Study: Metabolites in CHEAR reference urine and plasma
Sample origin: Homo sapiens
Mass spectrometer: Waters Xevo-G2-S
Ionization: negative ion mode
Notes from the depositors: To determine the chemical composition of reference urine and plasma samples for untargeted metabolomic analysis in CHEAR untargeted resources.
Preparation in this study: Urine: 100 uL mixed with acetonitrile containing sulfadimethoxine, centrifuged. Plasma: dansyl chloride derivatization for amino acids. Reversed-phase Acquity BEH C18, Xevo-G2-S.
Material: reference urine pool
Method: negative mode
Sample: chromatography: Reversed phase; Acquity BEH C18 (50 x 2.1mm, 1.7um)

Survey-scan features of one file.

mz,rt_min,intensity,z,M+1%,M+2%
402.987,5.69,3.5e3,-,-,-
310.996,5.69,3.4e3,-,-,-
389.009,5.69,3.3e3,-,-,-
134.865,5.71,2.0e4,-,-,-
136.862,5.71,7.7e3,-,-,-
285.000,5.71,5.4e3,-,-,-
324.992,5.71,4.7e3,-,-,-
170.988,5.71,4.5e3,-,-,-
453.009,5.71,4.4e3,-,-,-
230.988,5.71,4.2e3,-,-,-
294.999,5.71,4.1e3,-,-,-
471.000,5.71,3.5e3,-,-,-
709.025,5.71,3.4e3,-,-,-
466.992,5.71,3.2e3,-,-,-
281.004,5.71,3.2e3,-,-,-
677.039,5.71,3.2e3,-,-,-
594.150,5.72,2.0e4,-,-,-
218.886,5.72,9.7e3,-,-,-
277.141,5.72,7.4e3,-,-,-
462.101,5.72,5.9e3,-,-,-
375.113,5.72,5.9e3,-,-,-
764.192,5.72,5.5e3,-,-,-
326.995,5.72,5.2e3,-,-,-
691.015,5.72,5.0e3,-,-,-
266.988,5.72,4.7e3,-,-,-
498.998,5.72,3.9e3,-,-,-
196.985,5.72,3.6e3,-,-,-
316.872,5.72,3.6e3,-,-,-
235.003,5.72,3.3e3,-,-,-
395.003,5.72,3.2e3,-,-,-
312.989,5.72,3.2e3,-,-,-
223.000,5.72,3.2e3,-,-,-
297.000,5.74,5.0e3,-,-,-
202.995,5.74,4.9e3,-,-,-
326.987,5.74,4.2e3,-,-,-
192.890,5.74,4.0e3,-,-,-
274.993,5.74,3.9e3,-,-,-
237.000,5.74,3.9e3,-,-,-
549.009,5.74,3.7e3,-,-,-
367.007,5.74,3.6e3,-,-,-
348.991,5.74,3.2e3,-,-,-
713.022,5.76,6.2e3,-,-,-
440.998,5.76,4.1e3,-,-,-
350.988,5.76,4.1e3,-,-,-
383.000,5.76,4.0e3,-,-,-
934.262,5.76,3.6e3,-,-,-
434.996,5.76,3.6e3,-,-,-
228.991,5.76,3.5e3,-,-,-
257.004,5.76,3.4e3,-,-,-
503.090,5.77,1.4e4,-,-,-
290.993,5.77,4.3e3,-,-,-
180.991,5.77,4.2e3,-,-,-
346.996,5.77,4.1e3,-,-,-
268.987,5.77,4.0e3,-,-,-
720.997,5.77,3.9e3,-,-,-
319.004,5.77,3.7e3,-,-,-
401.005,5.77,3.5e3,-,-,-
699.051,5.77,3.4e3,-,-,-
623.038,5.79,9.6e3,-,-,-
731.187,5.79,9.3e3,-,-,-
835.290,5.79,7.4e3,-,-,-
427.103,5.79,5.9e3,-,-,-
423.010,5.79,4.1e3,-,-,-
259.003,5.79,3.8e3,-,-,-
186.931,5.79,3.7e3,-,-,-
467.004,5.79,3.5e3,-,-,-
300.991,5.81,4.9e3,-,-,-
145.098,5.81,4.8e3,-,-,-
217.119,5.81,4.0e3,-,-,-
339.007,5.81,3.9e3,-,-,-
322.993,5.81,3.7e3,-,-,-
289.140,5.81,3.6e3,-,-,-
631.006,5.81,3.5e3,-,-,-
204.990,5.81,3.4e3,-,-,-
455.016,5.81,3.3e3,-,-,-
448.997,5.81,3.2e3,-,-,-
559.011,5.82,3.0e4,-,-,-
252.848,5.82,2.4e4,-,-,-
187.108,5.82,8.2e3,-,-,-
190.854,5.82,7.4e3,-,-,-
158.889,5.82,4.0e3,-,-,-
234.843,5.82,3.4e3,-,-,-
156.892,5.84,2.5e4,-,-,-
198.885,5.84,1.9e4,-,-,-
170.890,5.84,1.8e4,-,-,-
348.817,5.84,1.1e4,-,-,-
404.739,5.84,9.1e3,-,-,-
200.882,5.84,7.4e3,-,-,-
346.821,5.86,3.1e4,-,-,-
350.776,5.86,2.7e4,-,-,-
498.706,5.86,1.3e4,-,-,-
188.856,5.86,1.1e4,-,-,-
180.924,5.86,4.4e3,-,-,-
182.922,5.86,3.4e3,-,-,-
502.668,5.88,1.2e4,-,-,-
338.860,5.88,1.1e4,-,-,-
396.790,5.88,7.8e3,-,-,-
498.726,5.88,7.1e3,-,-,-
340.857,5.88,5.9e3,-,-,-
334.788,5.88,5.4e3,-,-,-
